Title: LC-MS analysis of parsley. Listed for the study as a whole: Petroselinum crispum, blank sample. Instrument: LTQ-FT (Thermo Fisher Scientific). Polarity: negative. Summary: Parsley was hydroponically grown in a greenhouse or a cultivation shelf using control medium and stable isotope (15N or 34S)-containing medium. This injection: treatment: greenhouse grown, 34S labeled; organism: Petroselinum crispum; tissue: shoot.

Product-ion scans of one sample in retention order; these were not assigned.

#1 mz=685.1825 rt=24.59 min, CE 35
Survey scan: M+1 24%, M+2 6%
303.1165 0.04
345.0998 0.06
521.1486 0.16
539.0869 0.07
581.0801 0.21
625.1557 0.07
667.2292 1.00

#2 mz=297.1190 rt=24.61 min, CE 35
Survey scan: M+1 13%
134.9714 0.07
251.1702 1.00
279.0820 0.04

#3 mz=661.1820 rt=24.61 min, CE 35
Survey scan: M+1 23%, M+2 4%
454.0957 0.07
471.1999 0.54
472.2675 0.38
513.2408 0.13
514.2642 0.07
540.2701 0.04
568.2430 0.08
585.2214 0.24
586.2894 0.28
602.2425 0.16
629.2100 0.47
630.2245 1.00
643.2141 0.13
644.2573 0.21

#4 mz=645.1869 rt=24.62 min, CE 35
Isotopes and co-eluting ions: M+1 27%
265.1163 0.14
377.1004 0.06
397.4022 0.09
415.2515 0.26
471.2464 0.10
515.2170 0.09
555.2561 0.07
573.2360 0.06
587.2542 0.69
605.1917 1.00
615.1288 0.40
629.0608 0.09

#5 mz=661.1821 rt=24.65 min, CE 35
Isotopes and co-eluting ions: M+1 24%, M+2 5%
453.2993 0.07
471.1951 0.71
495.3217 0.06
513.2354 0.21
567.1743 0.13
585.2283 0.45
601.2943 0.08
619.1805 0.15
629.1508 1.00
643.1539 0.29

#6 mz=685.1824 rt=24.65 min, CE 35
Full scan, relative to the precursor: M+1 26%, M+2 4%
303.0857 0.06
321.1431 0.09
345.2126 0.10
363.1143 0.07
521.1989 0.23
539.1486 0.08
581.2567 0.21
625.1502 0.10
667.1093 1.00

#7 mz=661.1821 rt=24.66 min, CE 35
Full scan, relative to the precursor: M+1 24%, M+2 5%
471.2468 0.54
472.2373 0.46
513.2151 0.14
514.3765 0.09
568.3267 0.07
585.2792 0.17
586.3380 0.37
601.2568 0.12
602.2812 0.15
620.3450 0.11
629.2494 0.66
630.2004 1.00
643.3361 0.25
644.2385 0.15

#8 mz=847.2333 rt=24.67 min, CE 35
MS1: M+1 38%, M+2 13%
303.1447 0.05
421.3154 0.05
447.0792 0.06
463.0327 0.08
464.9702 0.14
470.2010 0.08
488.3030 0.04
489.1758 0.05
507.0941 0.36
521.1816 0.31
525.1816 0.73
581.1974 0.12
829.1851 1.00

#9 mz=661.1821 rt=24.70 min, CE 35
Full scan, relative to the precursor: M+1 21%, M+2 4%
453.1354 0.05
471.2413 0.74
495.2622 0.06
513.2416 0.18
567.1606 0.13
585.2661 0.42
601.1237 0.12
619.2036 0.13
629.1970 1.00
643.2739 0.25

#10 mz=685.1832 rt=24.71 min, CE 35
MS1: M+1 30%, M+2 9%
321.1186 0.05
345.1558 0.06
363.0540 0.05
521.2438 0.18
539.1066 0.09
581.2182 0.18
625.2202 0.08
667.0930 1.00

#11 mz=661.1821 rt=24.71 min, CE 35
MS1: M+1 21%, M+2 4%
454.1431 0.11
471.2546 0.58
472.1976 0.80
513.1638 0.11
514.1494 0.18
567.1630 0.11
568.3117 0.16
585.2289 0.22
586.1320 0.40
619.2004 0.10
620.3699 0.10
629.1816 0.53
630.2197 1.00
644.2965 0.21

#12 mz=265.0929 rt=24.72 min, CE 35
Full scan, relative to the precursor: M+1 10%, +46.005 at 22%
86.9591 0.17
88.9653 0.88
100.9665 0.68
103.1098 0.06
113.0049 0.98
118.9714 1.00
125.0596 0.08
130.9990 0.18
142.9602 0.72
148.8930 0.10
160.9912 0.19
178.9095 0.37
219.0306 0.06
221.1795 0.10

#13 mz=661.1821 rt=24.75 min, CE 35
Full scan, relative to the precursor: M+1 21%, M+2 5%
411.2560 0.05
453.0929 0.08
471.1680 0.61
495.2040 0.07
513.2586 0.20
567.2045 0.11
585.2943 0.39
601.1687 0.12
619.2498 0.08
629.2226 1.00
643.2238 0.27

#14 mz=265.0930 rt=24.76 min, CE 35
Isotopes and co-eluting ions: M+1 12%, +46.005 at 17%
84.9090 0.04
86.8625 0.13
88.9656 0.88
100.9061 0.58
112.9900 0.73
118.9773 1.00
130.8623 0.24
142.9503 0.63
148.9471 0.10
160.9913 0.13
179.0587 0.38
219.0625 0.05
247.1949 0.12

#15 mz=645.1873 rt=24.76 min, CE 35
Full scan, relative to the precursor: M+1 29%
435.1439 0.04
453.1501 0.20
513.1791 0.43
567.2969 0.32
585.2944 1.00
603.2496 0.13

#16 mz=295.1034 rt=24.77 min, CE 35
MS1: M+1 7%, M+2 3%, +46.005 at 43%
114.8741 0.04
130.8539 0.06
133.1213 0.04
142.9984 0.05
161.0262 0.07
179.0444 1.00
179.9775 0.06
181.1101 0.12
225.0373 0.48
237.1266 0.11
249.0680 0.17
251.1471 0.93
277.0742 0.05

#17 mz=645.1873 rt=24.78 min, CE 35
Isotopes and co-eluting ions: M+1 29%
265.0966 0.14
317.1057 0.07
397.1639 0.11
415.1249 0.22
453.9745 0.06
471.1633 0.10
515.1442 0.08
529.2010 0.21
555.2787 0.07
573.1796 0.10
587.3254 1.00
605.3685 0.42
615.2205 0.50
629.1091 0.19

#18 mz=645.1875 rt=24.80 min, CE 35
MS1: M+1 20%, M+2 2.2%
453.0028 0.10
513.1747 0.31
567.2210 0.29
585.3138 1.00
603.3030 0.09

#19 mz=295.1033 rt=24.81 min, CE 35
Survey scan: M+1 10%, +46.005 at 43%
100.9498 0.07
113.0043 0.06
115.1168 0.05
118.8698 0.08
131.0132 0.05
133.0347 0.10
160.9754 0.14
179.0111 0.83
181.0717 0.29
224.9153 0.47
235.1090 0.05
237.0009 0.22
249.1192 0.09
251.1377 1.00

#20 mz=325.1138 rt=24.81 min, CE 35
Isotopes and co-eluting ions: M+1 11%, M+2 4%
125.0187 0.06
142.9434 0.04
160.9995 0.06
163.0485 0.18
181.1545 1.00
223.1100 0.23
233.0833 0.09
279.1883 0.08

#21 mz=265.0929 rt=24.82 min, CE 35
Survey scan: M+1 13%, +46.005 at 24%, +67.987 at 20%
84.9696 0.05
87.0243 0.04
100.9279 0.59
113.0311 0.72
119.0014 1.00
130.9508 0.25
142.9783 0.53
149.0130 0.11
160.9823 0.29
177.0257 0.08
179.0023 0.19
219.2399 0.16
220.9943 0.10
247.1518 0.19

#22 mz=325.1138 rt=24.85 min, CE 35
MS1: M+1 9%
161.0429 0.05
163.1088 0.20
181.0205 1.00
223.1429 0.16
233.0361 0.11
278.9726 0.06
281.1413 0.06

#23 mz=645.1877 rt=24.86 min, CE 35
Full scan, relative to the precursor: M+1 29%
434.9998 0.05
453.1714 0.17
513.1569 0.28
567.2029 0.30
585.1837 1.00
603.2940 0.05

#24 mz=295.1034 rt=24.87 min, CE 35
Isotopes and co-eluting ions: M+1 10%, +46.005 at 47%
89.0014 0.23
101.0145 0.20
112.9776 0.19
118.9959 0.13
131.0201 0.09
142.9222 0.12
161.0176 0.31
179.0688 0.57
181.0159 0.30
225.0964 0.46
237.0119 0.14
249.0290 0.14
251.1906 1.00
277.1415 0.14

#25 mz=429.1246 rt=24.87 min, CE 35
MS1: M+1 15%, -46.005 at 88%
383.1598 1.00

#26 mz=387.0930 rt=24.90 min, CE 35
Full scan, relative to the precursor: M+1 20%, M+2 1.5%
122.9209 0.09
138.0010 0.13
152.9689 0.76
162.9577 0.04
195.0361 0.05
197.0649 0.34
224.9834 1.00
267.0538 0.38
327.1571 0.05
341.1420 0.46

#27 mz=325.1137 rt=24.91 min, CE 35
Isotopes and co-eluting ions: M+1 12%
124.9687 0.05
161.0737 0.07
162.9645 0.11
181.0802 1.00
223.0686 0.24
233.1613 0.07
279.1023 0.13
281.0674 0.05

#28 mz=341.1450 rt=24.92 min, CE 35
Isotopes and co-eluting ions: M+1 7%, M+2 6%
178.9388 0.06
295.1890 1.00
323.1796 0.07

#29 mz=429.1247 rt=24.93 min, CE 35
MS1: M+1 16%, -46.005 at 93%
383.1600 1.00

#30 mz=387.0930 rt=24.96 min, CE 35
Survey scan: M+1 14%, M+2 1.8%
137.9823 0.13
153.0668 0.77
197.0576 0.33
225.0959 1.00
267.0989 0.46
327.1566 0.07
341.1963 0.46

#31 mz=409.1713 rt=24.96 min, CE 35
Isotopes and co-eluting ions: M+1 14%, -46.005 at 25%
321.0323 0.04
363.1226 1.00

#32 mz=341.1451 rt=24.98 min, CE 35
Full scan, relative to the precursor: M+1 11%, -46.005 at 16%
179.0329 0.11
295.1886 1.00
323.2493 0.06

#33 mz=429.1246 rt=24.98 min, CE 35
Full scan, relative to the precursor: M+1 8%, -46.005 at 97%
383.1709 1.00

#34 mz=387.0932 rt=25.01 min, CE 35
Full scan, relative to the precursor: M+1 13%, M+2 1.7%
122.9752 0.10
137.9788 0.16
152.9786 0.92
197.0311 0.35
225.0073 1.00
267.0731 0.38
327.1565 0.06
341.2361 0.59
343.2224 0.06
369.2160 0.04

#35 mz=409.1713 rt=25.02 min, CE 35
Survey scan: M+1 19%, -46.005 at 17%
179.0162 0.07
363.2333 1.00

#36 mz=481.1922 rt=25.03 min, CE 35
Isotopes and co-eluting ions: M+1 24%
139.0434 0.32
242.8027 0.25
255.1833 0.12
286.2757 0.20
305.2999 0.22
325.3191 0.93
357.7372 0.43
363.1455 1.00
365.2203 0.20
382.7452 0.34
391.2777 0.17
435.1182 0.27
436.9992 0.37
463.3966 0.17

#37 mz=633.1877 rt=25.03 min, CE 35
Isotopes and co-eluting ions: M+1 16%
411.0729 0.06
429.1945 0.13
471.1531 0.12
601.2315 1.00
615.2864 0.05

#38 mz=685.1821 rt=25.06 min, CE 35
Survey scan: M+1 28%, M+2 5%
303.1071 0.04
321.0782 0.08
345.0124 0.06
362.8990 0.04
521.1555 0.22
539.2156 0.05
581.2977 0.20
625.2435 0.12
667.1222 1.00

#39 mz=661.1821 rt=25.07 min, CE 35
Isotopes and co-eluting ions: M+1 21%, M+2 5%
436.3065 0.05
471.2524 0.39
472.2844 0.51
513.2431 0.14
514.2182 0.16
568.2122 0.17
585.0847 0.16
586.2352 0.47
602.2412 0.10
620.2336 0.07
629.2187 0.43
630.2504 1.00
643.2432 0.11
644.2399 0.24

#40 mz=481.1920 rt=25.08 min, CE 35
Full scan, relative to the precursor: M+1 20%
181.0036 0.19
230.9940 0.15
272.9931 0.25
287.9031 0.13
300.1249 0.22
309.1025 0.15
325.1429 1.00
333.1620 0.13
341.3560 0.12
363.0793 0.44
382.9554 0.18
393.1547 0.16
421.1597 0.13
463.2129 0.64

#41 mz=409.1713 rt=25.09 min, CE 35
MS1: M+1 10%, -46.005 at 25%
178.9480 0.15
363.1064 1.00

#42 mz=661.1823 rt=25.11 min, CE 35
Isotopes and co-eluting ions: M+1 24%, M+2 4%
411.2256 0.04
453.1625 0.09
471.1915 0.68
495.1579 0.04
513.1806 0.21
567.2588 0.12
585.1783 0.38
601.2928 0.11
619.3343 0.09
629.3039 1.00
643.2633 0.28

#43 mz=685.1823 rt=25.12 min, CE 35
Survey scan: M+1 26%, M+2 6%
303.0875 0.06
344.9815 0.10
521.1125 0.20
539.0391 0.07
581.2482 0.27
625.2820 0.09
667.1683 1.00

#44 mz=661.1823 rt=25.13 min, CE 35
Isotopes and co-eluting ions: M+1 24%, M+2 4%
471.2324 0.42
472.1950 0.47
513.2542 0.10
514.2855 0.27
567.3051 0.09
568.1636 0.10
585.2282 0.10
586.1932 0.39
601.2574 0.06
602.3525 0.09
620.1827 0.10
629.1629 0.27
630.1651 1.00
644.3015 0.29

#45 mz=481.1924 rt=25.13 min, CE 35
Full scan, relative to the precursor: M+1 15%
142.9969 0.33
201.1051 0.19
231.0149 0.21
235.9367 0.19
282.0548 0.20
287.9318 0.20
300.1067 0.65
325.2343 0.32
330.4039 0.37
339.2044 0.21
349.0814 0.41
350.1029 0.30
363.1273 1.00
365.0609 0.34

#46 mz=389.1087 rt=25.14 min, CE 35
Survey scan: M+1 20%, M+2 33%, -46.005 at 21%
112.9123 0.11
119.0795 0.17
130.8969 0.05
143.0636 0.18
161.1049 0.08
206.9917 0.05
209.1390 0.07
226.9731 0.19
269.0248 0.08
313.1610 0.08
321.2383 0.08
343.0601 1.00
346.0329 0.12
371.0446 0.44

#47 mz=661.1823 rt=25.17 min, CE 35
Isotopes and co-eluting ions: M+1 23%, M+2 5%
411.3094 0.05
453.1998 0.06
471.2968 0.69
495.2068 0.06
513.2380 0.22
567.2366 0.10
585.2637 0.45
601.2761 0.10
619.1247 0.08
629.1740 1.00
643.2209 0.27

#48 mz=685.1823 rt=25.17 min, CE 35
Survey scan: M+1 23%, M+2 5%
217.0891 0.04
321.0142 0.08
345.0195 0.10
363.1740 0.06
521.2354 0.23
539.1354 0.06
581.0771 0.15
625.1515 0.16
667.1107 1.00

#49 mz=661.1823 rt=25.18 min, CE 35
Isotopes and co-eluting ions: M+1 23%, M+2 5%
453.0781 0.14
471.2320 0.86
472.2084 0.45
513.1744 0.14
514.2133 0.18
567.1622 0.18
568.1785 0.20
585.2667 0.44
586.3145 0.46
602.1047 0.16
629.1430 0.76
630.1709 1.00
643.4033 0.29
644.2654 0.35

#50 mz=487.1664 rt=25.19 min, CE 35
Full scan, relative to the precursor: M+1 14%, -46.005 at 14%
223.0427 0.17
243.0583 0.23
291.0758 0.55
307.2692 0.27
309.1382 0.13
311.0573 0.13
315.1307 0.18
356.0567 0.21
388.9983 0.91
399.1646 0.32
441.0657 1.00
451.0066 0.17
459.0910 0.23
469.2163 0.92

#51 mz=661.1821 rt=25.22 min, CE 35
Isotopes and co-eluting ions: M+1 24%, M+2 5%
453.1856 0.06
471.2035 0.89
495.1461 0.07
513.3145 0.19
567.1176 0.13
585.2116 0.56
601.2533 0.11
619.2938 0.13
629.1504 1.00
643.2883 0.36

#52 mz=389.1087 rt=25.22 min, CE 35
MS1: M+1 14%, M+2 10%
112.8942 0.46
119.0020 0.54
131.0337 0.28
143.0450 0.39
153.0389 0.20
175.9325 0.14
178.9515 0.12
209.0001 0.47
227.0487 0.88
270.8915 0.27
313.3003 0.12
343.1354 1.00
345.0032 0.32
371.1375 0.74

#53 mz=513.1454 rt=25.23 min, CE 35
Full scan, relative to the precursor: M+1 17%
321.2186 0.10
381.0399 0.19
435.2122 0.17
453.1403 1.00
471.2303 0.13

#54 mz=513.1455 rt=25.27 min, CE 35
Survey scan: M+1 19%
321.1611 0.14
381.1106 0.16
435.2244 0.11
453.1839 1.00
471.1299 0.10

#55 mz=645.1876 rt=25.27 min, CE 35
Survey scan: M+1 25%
435.1575 0.05
453.2243 0.11
513.2789 0.40
567.2652 0.33
585.2117 1.00
603.3675 0.07

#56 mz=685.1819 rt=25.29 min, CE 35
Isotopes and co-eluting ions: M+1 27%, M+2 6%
303.0306 0.09
345.0412 0.13
363.0292 0.16
479.0806 0.12
521.2490 0.27
522.2396 0.28
539.1392 0.08
581.2664 0.10
582.1409 0.18
594.9977 0.07
625.2822 0.42
626.1772 0.53
667.2292 0.95
668.2245 1.00

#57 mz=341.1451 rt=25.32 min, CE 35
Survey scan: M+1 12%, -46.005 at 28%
178.9481 0.07
295.1723 1.00
323.1445 0.05

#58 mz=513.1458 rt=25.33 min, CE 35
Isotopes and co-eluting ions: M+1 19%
321.0043 0.22
351.3621 0.04
381.0699 0.12
411.2544 0.04
435.2285 0.15
453.1521 1.00
471.1647 0.16
495.0723 0.04

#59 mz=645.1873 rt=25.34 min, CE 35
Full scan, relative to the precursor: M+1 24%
453.2053 0.12
513.2701 0.26
525.2127 0.05
567.2535 0.30
585.1892 1.00
613.0662 0.04

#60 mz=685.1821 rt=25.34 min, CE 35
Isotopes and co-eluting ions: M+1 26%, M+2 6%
216.9896 0.06
303.1474 0.12
321.1396 0.09
345.2860 0.06
362.9951 0.12
521.2112 0.29
522.1199 0.23
539.1891 0.13
581.2747 0.18
582.2650 0.15
625.1821 0.26
626.1350 0.46
667.1334 1.00
668.1213 0.84

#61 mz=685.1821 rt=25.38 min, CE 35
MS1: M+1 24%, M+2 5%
216.9215 0.08
302.9913 0.09
345.0588 0.14
346.0941 0.10
521.1995 0.22
522.2871 0.19
539.1596 0.17
540.1668 0.12
581.2905 0.32
582.2013 0.16
625.1573 0.43
626.1889 0.58
667.1426 1.00
668.2272 0.93

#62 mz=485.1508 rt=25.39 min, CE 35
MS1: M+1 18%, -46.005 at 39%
341.1201 0.09
369.2932 1.00
439.0177 0.06

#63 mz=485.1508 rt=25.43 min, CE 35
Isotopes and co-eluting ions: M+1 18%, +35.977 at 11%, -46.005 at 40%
341.1217 0.05
369.2257 1.00
439.1608 0.09
441.0391 0.07
466.7844 0.04

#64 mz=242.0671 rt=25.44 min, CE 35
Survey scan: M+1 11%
124.0858 0.07
136.0484 0.12
170.0203 0.14
180.1271 0.05
196.0356 0.83
198.1256 0.61
214.1788 1.00

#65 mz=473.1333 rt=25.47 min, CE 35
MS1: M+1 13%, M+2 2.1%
157.0366 0.04
279.1341 0.26
375.2147 0.04
389.1608 0.05
393.1557 0.04
413.2076 0.06
427.2114 0.10
437.0637 0.05
455.2412 1.00

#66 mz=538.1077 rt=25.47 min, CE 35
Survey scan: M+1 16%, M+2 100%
197.0548 0.12
254.1071 0.19
323.2429 0.12
341.2421 0.27
373.1666 0.15
375.1025 0.12
409.0873 0.32
437.2554 0.11
452.2006 0.42
470.1826 1.00
502.1356 0.40
504.1677 0.24
519.5799 0.12
520.2309 0.97

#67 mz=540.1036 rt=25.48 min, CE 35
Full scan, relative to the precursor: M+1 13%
254.0275 0.20
272.0452 0.12
341.1106 0.30
375.1594 0.37
383.2758 0.11
411.0756 0.37
452.1417 0.35
460.2927 0.12
465.1247 0.16
470.1202 1.00
486.1462 0.21
504.2519 0.47
521.4668 0.16
522.1940 0.96

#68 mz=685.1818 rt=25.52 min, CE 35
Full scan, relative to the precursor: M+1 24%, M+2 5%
303.1786 0.05
320.9991 0.06
345.0868 0.06
363.1313 0.05
521.2504 0.26
539.1837 0.09
581.2173 0.19
625.1605 0.23
667.1382 1.00

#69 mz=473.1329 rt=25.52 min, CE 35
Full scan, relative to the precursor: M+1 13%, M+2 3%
157.0499 0.05
279.1308 0.27
375.2391 0.06
393.2152 0.06
413.1654 0.04
427.1784 0.06
437.1455 0.08
455.1463 1.00

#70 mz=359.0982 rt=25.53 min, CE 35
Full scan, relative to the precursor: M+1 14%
113.0394 0.11
118.8599 0.31
135.1638 0.07
137.0278 0.04
143.0566 0.06
179.0433 0.38
197.0109 1.00
297.2021 0.06
312.1427 0.04
313.2016 0.04
315.1785 0.15
341.0208 0.09

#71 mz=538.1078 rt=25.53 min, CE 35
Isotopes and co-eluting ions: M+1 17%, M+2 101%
272.1393 0.12
323.0612 0.16
341.1091 0.35
373.1865 0.18
375.2125 0.19
383.2213 0.17
409.2065 0.32
452.1973 0.42
470.2546 0.97
484.2195 0.15
486.1082 0.16
502.1285 0.40
504.0948 0.30
520.0933 1.00

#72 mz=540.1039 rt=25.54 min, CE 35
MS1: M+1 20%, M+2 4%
254.1489 0.14
323.1227 0.19
341.1951 0.32
375.2078 0.32
383.2156 0.12
411.0858 0.32
439.1266 0.12
452.1392 0.34
465.1192 0.11
470.2070 1.00
486.1158 0.23
504.0800 0.58
521.1083 0.09
522.1859 0.78

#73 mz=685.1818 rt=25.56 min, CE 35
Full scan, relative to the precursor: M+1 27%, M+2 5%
303.0397 0.06
321.1154 0.07
345.0827 0.06
363.0398 0.04
521.1983 0.26
539.1782 0.07
581.1762 0.17
625.1971 0.17
667.1644 1.00

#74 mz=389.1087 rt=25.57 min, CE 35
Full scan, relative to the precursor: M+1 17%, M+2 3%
112.8996 0.30
118.9648 0.66
130.9625 0.27
143.1037 0.35
152.9372 0.19
165.0859 0.11
209.0810 0.21
227.1121 1.00
301.2728 0.21
309.1693 0.14
343.1868 0.31
345.0566 0.38
370.3632 0.23
371.3420 0.31

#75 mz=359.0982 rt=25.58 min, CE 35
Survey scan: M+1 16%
112.9821 0.17
119.0488 0.30
130.9725 0.04
134.9426 0.07
137.9196 0.06
143.0244 0.12
179.0123 0.31
196.9871 1.00
313.1552 0.06
315.1363 0.12
340.9995 0.05

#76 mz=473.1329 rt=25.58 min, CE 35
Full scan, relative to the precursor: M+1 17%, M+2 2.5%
279.1621 0.22
375.1690 0.05
395.2487 0.05
413.1053 0.08
427.1781 0.04
437.2044 0.08
455.2157 1.00

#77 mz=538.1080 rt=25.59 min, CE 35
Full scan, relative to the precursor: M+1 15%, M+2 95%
254.1698 0.15
323.2286 0.14
341.1321 0.34
373.1639 0.18
375.2552 0.20
383.1949 0.13
409.1661 0.20
437.2440 0.12
452.1700 0.39
470.1554 1.00
486.1956 0.12
502.0691 0.32
504.0799 0.28
520.2457 0.95

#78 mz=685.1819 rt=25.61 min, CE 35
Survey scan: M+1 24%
303.0492 0.07
321.1281 0.06
345.0148 0.08
363.0130 0.05
521.2294 0.26
539.1304 0.08
581.1755 0.18
625.1748 0.14
667.1407 1.00

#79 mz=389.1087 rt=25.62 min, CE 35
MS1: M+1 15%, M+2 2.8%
113.0263 0.61
118.8929 0.97
130.8688 0.26
143.0268 0.27
165.1169 0.10
197.0898 0.15
209.0929 0.48
224.9212 0.14
226.1234 0.17
227.0297 1.00
328.0970 0.12
343.2457 0.31
345.2447 0.30
371.1366 0.79

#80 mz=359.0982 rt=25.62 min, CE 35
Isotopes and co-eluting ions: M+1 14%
112.9928 0.16
119.0362 0.21
143.0959 0.07
152.9651 0.07
178.9375 0.45
195.1015 0.04
197.1053 1.00
313.2339 0.06
315.3080 0.20
341.1904 0.05
342.2332 0.06

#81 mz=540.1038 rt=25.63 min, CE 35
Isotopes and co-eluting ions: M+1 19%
254.0852 0.17
323.1608 0.14
341.2238 0.27
375.2303 0.32
383.1030 0.17
395.1784 0.10
411.1829 0.33
452.1609 0.42
470.1827 1.00
471.2431 0.16
486.0897 0.31
504.0414 0.65
521.1197 0.19
522.1301 0.83

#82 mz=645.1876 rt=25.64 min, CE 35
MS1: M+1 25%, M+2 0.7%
453.0914 0.10
454.2666 0.08
513.1304 0.36
514.2133 0.38
567.3046 0.12
568.2136 0.29
585.2320 0.60
586.2555 1.00
604.1172 0.08
613.4830 0.04

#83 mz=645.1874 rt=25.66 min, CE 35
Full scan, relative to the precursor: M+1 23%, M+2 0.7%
453.1817 0.11
513.1415 0.33
567.3018 0.28
585.2646 1.00
603.2119 0.07

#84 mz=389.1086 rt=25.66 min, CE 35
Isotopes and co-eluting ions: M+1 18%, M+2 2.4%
113.0042 0.25
118.9828 0.68
130.9804 0.35
143.0388 0.42
153.0200 0.13
165.1556 0.13
209.0167 0.40
225.9981 0.14
227.1089 1.00
313.2257 0.16
321.2765 0.22
343.2103 0.21
345.2584 0.28
371.2407 0.61

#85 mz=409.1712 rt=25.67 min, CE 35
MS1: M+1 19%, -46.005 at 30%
363.1042 1.00

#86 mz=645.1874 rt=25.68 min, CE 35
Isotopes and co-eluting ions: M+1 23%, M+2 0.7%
382.1600 0.06
436.2029 0.04
453.1776 0.09
454.2810 0.11
513.1492 0.34
514.2920 0.30
567.4847 0.14
568.3191 0.20
585.3156 0.49
586.1855 1.00
604.2220 0.16

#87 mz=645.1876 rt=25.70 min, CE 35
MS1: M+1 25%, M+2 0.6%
453.2182 0.13
513.1971 0.37
567.2580 0.27
585.2352 1.00
603.3379 0.07

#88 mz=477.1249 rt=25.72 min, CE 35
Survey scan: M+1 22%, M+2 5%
157.0027 0.16
174.9435 0.33
200.9920 0.20
216.9651 0.12
258.8170 0.10
277.0561 0.34
319.1964 0.27
337.1263 1.00
354.9270 0.13
417.1738 0.23
431.1869 0.09
432.3743 0.10
441.0818 0.10
459.2357 0.63

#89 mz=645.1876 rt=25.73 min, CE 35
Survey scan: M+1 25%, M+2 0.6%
381.2814 0.07
453.2524 0.15
454.1802 0.09
513.1531 0.47
514.2573 0.28
567.2563 0.28
568.2569 0.27
585.2213 0.95
586.2129 1.00
603.2243 0.08
604.3111 0.08

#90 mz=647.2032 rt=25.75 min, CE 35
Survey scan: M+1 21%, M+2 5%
265.1494 0.16
283.1475 0.11
379.2563 0.07
397.1851 0.18
415.1808 0.28
514.1921 0.10
529.2587 0.07
555.0301 0.08
568.2293 0.06
573.3271 0.06
586.2240 0.24
587.2037 0.80
605.2267 1.00
615.3390 0.44

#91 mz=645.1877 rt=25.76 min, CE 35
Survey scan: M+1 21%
453.1800 0.10
513.2360 0.34
567.1633 0.26
585.2058 1.00
603.3376 0.08
